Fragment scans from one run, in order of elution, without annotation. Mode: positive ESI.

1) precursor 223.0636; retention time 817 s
53.1735 7
53.5523 8
59.1421 8
59.7978 8
75.7686 7
86.3886 10
91.5453 8
137.1845 9
173.5218 100
209.0128 13

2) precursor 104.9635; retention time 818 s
53.0086 3
79.0216 4
81.0011 17
90.9485 21
91.0576 100
93.0375 12
95.0162 25
95.0498 7
96.9960 18

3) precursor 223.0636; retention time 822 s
55.9340 51
130.1251 60
156.9994 60
209.0129 100

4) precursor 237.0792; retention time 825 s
51.9303 19
52.9655 18
91.0581 22
97.8767 19
97.9408 19
150.1260 22
153.1234 23
223.0655 100

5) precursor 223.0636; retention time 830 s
51.0534 58
53.9846 59
57.9010 55
92.0230 55
189.0359 69
209.0127 100

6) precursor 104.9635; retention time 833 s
62.9068 3
74.0625 3
81.0010 22
82.9764 3
90.9485 14
91.0576 100
93.0373 3
95.0162 23
95.0501 15
96.9960 21

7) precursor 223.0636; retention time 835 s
55.8911 74
59.0197 60
73.0431 64
83.9760 62
84.9098 66
174.0467 68
209.0125 100

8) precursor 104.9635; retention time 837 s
56.0772 3
65.0274 3
79.0215 4
81.0010 19
90.9481 20
91.0576 100
93.0371 4
95.0166 22
95.0496 7
96.9960 18
103.0548 4

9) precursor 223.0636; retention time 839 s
50.0068 51
58.9799 60
60.0188 44
71.0352 47
209.0130 100

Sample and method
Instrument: Thermo Fusion
Run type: standard
Material: metabolite standards
Data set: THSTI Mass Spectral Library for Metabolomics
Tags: metabolomics, standards
